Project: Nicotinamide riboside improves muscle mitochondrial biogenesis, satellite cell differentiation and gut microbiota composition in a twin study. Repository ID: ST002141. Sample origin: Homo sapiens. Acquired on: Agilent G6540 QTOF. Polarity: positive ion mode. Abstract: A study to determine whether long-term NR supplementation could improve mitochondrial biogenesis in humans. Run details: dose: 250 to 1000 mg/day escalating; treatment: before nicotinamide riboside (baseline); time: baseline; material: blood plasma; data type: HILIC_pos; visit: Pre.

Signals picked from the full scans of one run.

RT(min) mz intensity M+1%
6.61 556.440 1.0e3 -
6.61 244.191 9.7e2 -
6.61 156.112 5.8e2 -
6.61 679.511 4.7e2 -
6.61 481.981 4.3e2 -
6.62 311.313 6.8e2 -
6.62 316.319 4.7e2 -
6.63 226.183 6.6e2 -
6.63 90.935 6.2e2 -
6.63 134.071 4.0e2 -
6.64 708.504 5.7e2 -
6.64 282.277 4.4e2 -
6.64 289.290 3.8e2 -
6.65 724.981 9.2e2 -
6.65 364.341 7.2e2 -
6.65 237.231 6.2e2 -
6.65 123.055 4.7e2 -
6.65 337.143 3.9e2 -
6.66 350.326 1.4e3 -
6.66 747.960 8.6e2 -
6.66 142.098 6.0e2 -
6.66 336.321 5.4e2 -
6.66 728.982 4.4e2 -
6.66 198.160 4.1e2 -
6.66 272.231 4.0e2 -
6.67 780.635 8.6e2 -
6.67 746.958 8.3e2 -
6.67 726.980 7.8e2 -
6.67 436.342 7.6e2 -
6.67 420.956 4.2e2 -
6.67 279.159 4.0e2 -
6.68 380.337 1.0e3 -
6.68 223.988 6.7e2 -
6.68 111.055 4.9e2 -
6.69 424.975 8.9e2 -
6.69 725.983 6.1e2 -
6.69 534.952 5.7e2 -
6.69 740.997 5.6e2 -
6.69 162.114 5.1e2 -
6.69 400.979 5.0e2 -
6.69 145.076 4.8e2 -
6.69 566.567 4.2e2 -
6.69 497.422 3.9e2 -
6.70 424.000 8.1e2 -
6.70 394.165 7.9e2 -
6.70 227.176 6.7e2 -
6.70 756.933 4.2e2 -
6.71 384.347 1.0e3 41
6.71 109.076 7.3e2 -
6.71 571.461 5.7e2 -
6.71 195.184 5.7e2 -
6.71 754.621 5.2e2 -
6.71 378.971 5.1e2 -
6.71 148.080 5.0e2 -
6.71 152.116 3.9e2 -
6.72 398.978 9.4e2 -
6.72 276.196 8.7e2 -
6.72 399.986 7.2e2 -
6.72 312.326 5.9e2 -
6.72 199.131 5.7e2 -
6.72 141.101 4.2e2 -
6.73 122.054 8.2e2 -
6.73 395.997 7.4e2 -
6.73 369.383 5.5e2 -
6.73 563.091 4.6e2 -
6.73 378.323 4.1e2 -
6.73 440.386 4.0e2 -
6.74 189.087 1.4e3 -
6.74 595.047 1.2e3 31
6.74 193.143 8.0e2 -
6.74 617.027 5.4e2 -
6.74 171.077 5.4e2 -
6.74 599.049 4.9e2 -
6.74 425.367 4.8e2 -
6.74 225.133 4.6e2 -
6.74 384.403 4.0e2 -
6.75 114.056 8.0e2 -
6.75 239.148 4.6e2 -
6.75 414.948 4.1e2 -
6.77 421.000 8.2e2 -
6.77 272.233 6.6e2 -
6.77 195.150 4.9e2 -
6.77 226.182 4.0e2 -
6.78 336.321 5.0e2 -
6.78 155.081 4.1e2 -
6.78 358.367 4.0e2 -
6.78 285.298 3.9e2 -
6.79 165.111 5.9e2 -
6.79 378.970 5.0e2 -
6.79 675.675 4.5e2 -
6.80 104.071 1.6e3 -
6.81 496.939 4.1e2 -
6.82 136.112 9.1e2 -
6.82 644.494 3.8e2 -
6.83 369.002 6.7e2 -
6.83 210.160 5.0e2 -
6.83 413.267 4.9e2 -
6.84 226.159 1.1e3 -
6.84 395.996 7.2e2 -
6.84 395.356 5.7e2 -
6.84 203.062 5.3e2 -
6.84 382.925 4.0e2 -
6.85 537.535 9.9e2 -
6.85 308.293 7.2e2 -
6.85 341.899 6.1e2 -
6.86 208.133 6.8e2 -
6.87 175.144 1.6e3 -
6.87 380.336 9.1e2 -
6.87 111.091 4.7e2 -
6.88 195.125 8.7e2 -
6.88 279.160 5.9e2 -
6.88 409.370 5.5e2 -
6.89 485.993 9.5e2 33
6.89 468.966 9.5e2 -
6.89 205.081 6.0e2 -
6.89 490.950 5.1e2 -
6.89 237.233 4.9e2 -
6.89 179.128 4.7e2 -
6.89 363.309 4.2e2 -
6.89 116.071 4.0e2 -
6.90 368.996 6.9e2 -
6.90 336.320 6.3e2 -
6.90 146.080 5.4e2 -
6.91 470.969 5.9e2 -
6.91 469.965 5.0e2 -
6.93 312.325 5.5e2 -
6.93 133.097 4.1e2 -
6.94 377.326 4.7e2 -
6.94 571.459 4.4e2 -
6.94 181.171 3.9e2 -
6.96 780.637 6.8e2 -
6.96 501.079 5.2e2 -
6.96 384.401 5.0e2 -
6.96 556.022 4.6e2 -
6.98 534.040 9.6e2 -
6.98 200.041 8.4e2 -
6.98 437.341 4.4e2 -
6.99 178.059 1.9e3 -
6.99 365.067 1.2e3 -
6.99 502.084 1.2e3 -
6.99 387.048 7.6e2 -
6.99 535.047 6.6e2 -
6.99 256.002 6.0e2 -
6.99 689.113 6.0e2 -
6.99 536.041 5.4e2 -
6.99 162.127 4.9e2 -
6.99 524.069 4.1e2 -
7.00 614.482 8.7e2 -
7.00 111.055 6.7e2 -
7.01 162.112 5.7e2 -
7.01 469.393 5.6e2 -
7.01 217.998 4.6e2 -
7.04 195.184 4.1e2 -
7.04 181.132 4.1e2 -
7.05 199.129 6.4e2 -
7.05 316.321 5.8e2 -
7.05 358.367 5.0e2 -
7.05 172.956 4.5e2 -
7.06 168.123 1.1e3 -
7.06 229.199 5.8e2 -
7.07 212.145 5.6e2 -
7.08 90.935 5.9e2 -
7.08 336.316 5.5e2 -
7.08 145.983 5.4e2 -
7.08 147.113 3.8e2 -
7.09 239.149 5.5e2 -
7.09 137.070 4.7e2 -
7.09 311.311 4.1e2 -
7.09 325.200 4.0e2 -
7.09 214.182 3.8e2 -
7.10 123.055 3.8e2 -
7.11 165.111 6.4e2 -
7.11 336.321 5.9e2 -
7.11 428.382 4.3e2 -
7.12 184.986 1.3e3 -
7.12 279.158 4.0e2 -
7.13 754.616 4.2e2 -
7.14 116.070 1.3e3 -
7.14 186.980 8.3e2 -
7.14 178.123 5.0e2 -
7.15 197.102 1.5e3 -
7.15 350.326 9.5e2 -
7.15 130.098 7.2e2 -
7.15 158.093 5.2e2 -
7.15 103.050 4.9e2 -
7.15 628.499 4.5e2 -
7.16 615.485 4.2e2 -
7.18 210.162 4.0e2 -
7.19 512.415 8.4e2 -
7.19 136.112 7.4e2 -
7.19 222.110 5.6e2 -
7.19 565.565 5.0e2 -
7.19 675.673 4.2e2 -
7.20 308.295 5.6e2 -
7.21 64.016 1.2e3 -
7.22 167.013 8.9e2 -
7.22 142.098 5.9e2 -
7.22 112.039 5.3e2 -
7.22 162.112 4.6e2 -
7.22 584.468 4.2e2 -
7.23 322.285 4.8e2 -
7.24 312.366 6.3e2 -
7.24 165.112 4.0e2 -
7.25 336.322 6.9e2 -
7.26 105.954 1.3e3 -
7.26 380.338 9.4e2 -
7.26 394.165 7.9e2 -
7.26 276.194 7.5e2 -
7.26 195.185 5.7e2 -
7.26 384.399 4.6e2 -
7.26 145.076 4.5e2 -
7.26 425.366 4.1e2 -
7.27 123.085 1.3e3 -
7.27 364.343 6.0e2 -
7.28 199.131 9.9e2 -
7.28 170.094 5.0e2 -
7.29 84.081 1.3e3 -
7.29 129.102 8.2e2 -
7.29 247.038 7.3e2 -
7.29 493.123 5.7e2 -
7.29 90.935 4.5e2 -
7.30 229.200 5.8e2 -
7.30 754.621 5.4e2 -
7.30 184.144 4.7e2 -
7.30 413.266 4.7e2 -
7.30 139.051 4.4e2 -
7.31 382.380 1.1e3 -
7.31 614.485 9.4e2 -
7.31 546.487 6.1e2 -
7.31 336.318 5.9e2 -
7.31 239.149 4.8e2 -
7.32 225.131 7.1e2 -
7.32 428.383 4.7e2 -
7.32 384.405 4.6e2 -
7.32 409.372 3.9e2 -
7.33 212.143 5.8e2 -
7.33 469.395 4.3e2 -
7.34 70.065 4.9e2 -
7.35 233.022 8.8e2 -
7.35 162.113 6.1e2 -
7.35 437.347 5.4e2 -
7.36 172.957 8.4e2 -
7.37 162.125 4.4e2 -
7.38 527.431 4.9e2 -
7.38 213.140 4.1e2 -
7.40 468.390 1.0e3 -
7.40 287.889 5.2e2 -
7.41 203.064 5.9e2 -
7.41 340.352 4.4e2 -
7.42 226.158 7.7e2 -
7.42 364.340 7.2e2 -
7.42 208.134 6.6e2 -
7.42 311.314 5.1e2 -
7.42 137.070 4.0e2 -
7.44 227.175 7.5e2 -
7.44 708.507 5.6e2 -
7.44 131.929 5.0e2 -
7.44 209.947 4.9e2 -
7.44 229.198 4.8e2 -
7.44 174.953 3.9e2 -
7.45 350.325 9.8e2 -
7.46 276.118 1.3e3 -
7.46 384.403 5.7e2 -
7.47 97.968 4.7e2 -
7.47 378.326 4.2e2 -
7.49 167.013 8.7e2 -
7.49 276.198 7.9e2 -
7.49 165.112 5.4e2 -
7.49 277.198 4.8e2 -
7.49 181.988 4.5e2 -
7.50 336.324 6.1e2 -
7.51 181.169 3.8e2 -
7.53 428.336 6.0e2 -
7.53 358.367 5.2e2 -
7.54 212.145 5.8e2 -
7.55 355.010 1.2e3 -
7.55 276.194 6.7e2 -
7.55 124.038 4.5e2 -
7.56 357.008 8.9e2 -
7.56 527.431 4.6e2 -
7.57 227.174 8.2e2 -
7.57 142.098 4.1e2 -
7.59 153.033 9.9e2 -
7.59 265.016 8.1e2 -
7.59 571.460 4.1e2 -
7.60 152.037 1.4e3 -
7.60 223.989 1.4e3 25
7.60 239.016 7.6e2 -
7.60 242.221 5.7e2 -
7.60 584.474 5.1e2 -
7.60 395.356 4.7e2 -
7.61 350.015 1.4e3 -
7.61 199.132 6.5e2 -
7.62 197.990 6.1e2 -
7.62 212.144 5.7e2 -
7.62 239.966 3.9e2 -
7.63 193.143 6.5e2 -
7.63 195.185 5.4e2 -
7.63 307.003 4.9e2 -
7.64 145.985 8.2e2 -
7.64 123.055 4.8e2 -
7.65 350.331 6.5e2 -
7.65 143.117 6.0e2 -
7.65 266.223 5.3e2 -
7.65 628.503 4.4e2 -
7.66 336.322 7.5e2 -
7.66 527.435 5.6e2 -
7.67 222.114 8.4e2 -
7.67 227.176 5.9e2 -
7.67 181.133 4.4e2 -
7.67 225.131 4.2e2 -
7.68 371.000 7.0e2 -
7.68 308.297 6.4e2 -
7.68 226.180 5.5e2 -
7.68 184.986 5.1e2 -
7.68 103.050 4.2e2 -
7.68 257.221 4.2e2 -
7.69 697.027 6.4e2 -
7.69 391.340 4.8e2 -
7.69 312.326 4.7e2 -
7.71 156.113 4.0e2 -
7.72 308.292 4.5e2 -
7.72 195.186 4.3e2 -
7.73 172.956 6.8e2 -
7.73 243.287 4.6e2 -
7.73 413.268 4.5e2 -
7.73 340.351 3.9e2 -
7.74 364.342 5.8e2 -
7.74 234.999 4.5e2 -
7.75 125.986 9.8e2 -
7.75 322.284 5.0e2 -
7.75 212.140 4.3e2 -
7.75 114.055 3.9e2 -
7.76 145.076 6.6e2 -
7.78 393.288 5.6e2 -
7.78 453.396 4.3e2 -
7.79 279.161 6.1e2 -
7.79 162.124 4.5e2 -
7.80 225.134 5.1e2 -
7.80 272.232 5.0e2 -
7.80 226.182 4.1e2 -
7.81 199.135 5.5e2 -
7.81 156.077 4.7e2 -
7.82 413.264 4.2e2 -
7.83 142.096 8.2e2 -
7.83 600.468 6.5e2 -
7.83 239.148 6.0e2 -
7.83 409.371 5.2e2 -
7.84 347.014 5.5e2 -
7.84 193.142 5.3e2 -
7.84 346.007 4.6e2 -
7.85 708.505 5.7e2 -
7.85 439.379 4.0e2 -
7.86 383.399 1.6e3 -
7.86 437.345 4.9e2 -
7.86 147.056 3.9e2 -
7.86 171.149 3.8e2 -
7.86 131.929 3.8e2 -
7.87 377.324 6.1e2 -
7.87 114.054 5.0e2 -
7.88 125.107 1.8e3 -
7.88 109.076 1.1e3 -
7.88 395.355 5.7e2 -
7.88 229.198 4.9e2 -
7.88 184.985 4.6e2 -
7.89 256.173 4.4e2 -
7.90 244.190 9.8e2 -
7.90 227.175 8.8e2 -
7.90 212.144 8.2e2 -
7.90 195.185 5.9e2 -
7.90 203.063 5.0e2 -
7.90 112.039 4.7e2 -
7.91 241.031 1.9e3 -
7.92 226.179 6.8e2 -
7.92 346.010 5.3e2 -
7.93 111.055 6.2e2 -
7.93 182.137 3.9e2 -
7.94 382.882 1.9e3 -
7.94 263.087 1.0e3 -
7.94 122.054 9.7e2 -
7.94 276.195 9.6e2 -
7.94 308.914 8.5e2 -
7.94 780.632 7.9e2 -
7.94 387.836 7.8e2 -
7.94 202.996 6.1e2 -
7.94 428.336 5.8e2 -
7.94 538.537 4.4e2 -
7.95 366.909 1.1e3 -
7.95 142.938 8.0e2 -
7.95 284.915 7.1e2 -
7.95 675.674 5.2e2 -
7.95 313.871 5.2e2 -
7.95 571.461 4.4e2 -
7.95 386.833 3.8e2 -
7.96 339.345 1.9e3 21
7.97 754.618 4.9e2 -
7.97 236.947 4.9e2 -
7.97 297.898 4.1e2 -
7.97 176.082 4.0e2 -
7.97 628.499 3.9e2 -
